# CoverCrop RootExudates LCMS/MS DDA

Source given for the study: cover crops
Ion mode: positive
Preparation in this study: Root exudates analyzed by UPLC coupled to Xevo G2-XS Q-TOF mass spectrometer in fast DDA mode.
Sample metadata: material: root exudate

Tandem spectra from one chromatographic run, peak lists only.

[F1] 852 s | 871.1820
267.140		19
295.691		21
434.290		29
453.097		18
463.407		22
581.472		21
598.381		26
684.283		32
691.008		27
749.594		51
755.541		19
813.025		23
853.536		19
871.180		999

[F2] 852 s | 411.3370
97.064		348
97.096		322
97.101		532
107.085		393
109.102		333
121.106		333
147.119		318
149.101		348
217.195		530
219.218		393
243.182		999
263.239		454
394.337		393
411.340		409

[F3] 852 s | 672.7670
151.114		454
177.089		781
265.135		454
372.241		636
373.183		454
416.268		872
459.280		999
463.269		672
506.391		490
535.438		617
600.259		472
600.528		581
633.332		527
651.190		727

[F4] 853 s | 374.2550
73.044		352
73.051		900
75.044		352
123.085		394
147.026		380
148.035		549
149.047		394
163.058		563
189.073		422
209.139		366
268.997		408
273.175		999
324.297		704
331.225		394

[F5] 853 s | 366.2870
79.058		494
96.087		370
101.079		296
129.068		296
209.126		481
210.131		777
211.111		691
238.131		321
281.218		333
289.205		691
291.178		358
321.166		999
324.988		617
325.999		407

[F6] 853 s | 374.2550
137.048		394
151.030		329
153.034		394
153.042		438
153.103		381
173.018		342
175.058		552
203.095		934
250.971		486
268.000		999
268.993		855
357.165		408
357.338		526
374.260		815

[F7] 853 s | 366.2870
225.118		343
235.139		291
251.120		218
278.103		229
283.267		385
295.162		385
309.253		260
321.179		323
324.978		895
324.993		999
325.980		218
326.957		991
326.971		258
366.282		385

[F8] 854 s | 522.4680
95.086		36
100.112		74
197.177		32
266.243		55
266.258		31
267.258		38
284.260		999
284.273		226
285.261		119
285.272		63
295.188		44
339.161		32

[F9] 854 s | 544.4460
111.117		434
158.063		333
159.097		941
232.073		478
264.182		362
327.267		362
345.157		319
345.318		941
376.115		999
381.272		289
503.428		289
504.372		275
504.429		289
509.453		333

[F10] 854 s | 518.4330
106.970		379
221.089		563
248.992		230
281.056		999
282.055		689
436.346		230
441.353		310
445.322		218
463.259		413
474.247		241
475.304		218
477.375		413
478.320		276
500.505		230

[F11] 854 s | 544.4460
141.072		250
233.151		250
241.120		500
262.251		305
355.284		319
390.238		264
436.358		250
446.245		514
462.130		291
487.367		250
509.450		999
512.624		319

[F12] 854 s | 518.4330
126.978		749
207.034		785
237.143		963
244.155		678
274.340		678
304.206		642
306.125		891
341.026		713
354.195		713
379.361		999
433.252		713
514.152		785

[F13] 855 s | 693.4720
167.090		66
389.163		77
402.120		44
412.101		53
439.374		100
451.371		44
494.400		66
540.825		47
585.220		49
598.489		47
622.370		44
669.535		55
676.479		44
693.478		999

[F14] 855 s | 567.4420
243.107		999
284.270		898
300.242		322
339.335		372
369.238		305
371.228		339
386.124		356
401.268		322
437.274		474
468.962		423
482.243		339
522.373		423
527.439		407
540.424		390

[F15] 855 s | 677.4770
137.132		304
149.147		999
161.127		319
294.249		348
392.354		348
436.227		594
456.829		695
465.436		333
472.344		348
509.241		319
521.759		536
614.544		348
631.480		391
642.534		362

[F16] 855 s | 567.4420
149.957		65
210.143		53
245.141		53
255.120		59
359.060		83
440.447		68
444.797		83
447.296		53
505.342		86
516.397		59
527.420		98
532.417		59
563.379		68
567.448		999

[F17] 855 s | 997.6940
147.064		57
355.068		85
372.098		57
372.116		63
446.313		57
530.275		101
792.502		95
797.418		57
856.610		73
884.694		73
913.591		57
997.685		999

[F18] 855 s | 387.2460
81.072		999
103.054		527
125.086		436
173.038		727
175.057		490
216.088		418
229.107		490
245.139		454
266.291		817
287.197		599
288.189		490
294.168		472
306.904		472
313.192		509

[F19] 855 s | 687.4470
129.096		999
157.100		405
175.102		337
274.172		284
279.103		770
310.345		418
321.149		284
347.205		297
369.148		284
412.148		324
503.327		324
605.963		824
617.389		284
670.638		446

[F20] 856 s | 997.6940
110.843		586
355.065		999
372.089		413
431.375		478
520.128		500
541.630		434
653.224		434
716.467		391
764.507		890
796.357		456
848.491		434

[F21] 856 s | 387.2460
69.068		436
85.064		363
109.103		745
137.060		781
149.039		363
175.062		763
187.060		381
215.090		999
242.205		381
243.129		454
245.143		763
249.138		363
336.281		454
360.159		908

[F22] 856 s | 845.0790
177.115		412
390.288		285
442.328		285
550.367		285
565.443		460
590.308		999
613.499		285
615.366		285
659.443		365
685.504		301
756.458		317
764.980		285
818.506		317
830.734		317

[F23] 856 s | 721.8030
163.149		51
280.255		51
399.147		51
440.287		71
448.280		56
471.072		59
528.349		51
565.309		62
591.377		87
627.903		73
652.462		68
681.482		62
704.567		68
721.812		999

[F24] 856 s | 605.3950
194.152		408
207.107		999
211.082		408
221.235		428
302.209		449
323.261		367
333.197		367
343.214		387
402.285		428
408.274		774
415.258		489
437.230		367
521.387		367
561.100		408

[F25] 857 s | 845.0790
102.069		34
178.104		18
205.193		31
242.006		18
281.053		18
358.706		25
386.383		18
528.386		25
761.576		24
762.975		23
777.596		21
818.470		24
827.525		23
845.079		999

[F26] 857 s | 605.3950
172.073		181
181.086		112
240.005		107
251.194		128
322.242		107
383.187		155
463.342		203
494.262		107
519.290		107
534.966		256
564.410		165
565.464		160
566.329		128
605.398		999

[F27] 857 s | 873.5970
113.063		43
117.093		61
281.137		39
407.303		36
481.344		34
495.818		36
558.424		47
654.594		38
672.846		41
681.497		39
705.165		38
733.488		34
737.408		59
873.590		999

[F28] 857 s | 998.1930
88.110		476
223.088		428
355.253		500
521.123		476
595.893		999
676.482		428
815.066		785
839.628		523
916.777		476
964.616		547
980.118		642

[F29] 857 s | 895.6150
229.163		159
313.253		104
407.312		159
469.333		165
520.935		209
563.750		137
649.200		132
769.503		99
784.311		99
811.654		115
838.647		99
854.516		115
895.610		999

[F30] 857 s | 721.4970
182.098		540
273.129		540
383.306		621
397.266		999
492.703		486
493.003		540
547.486		810
683.418		918
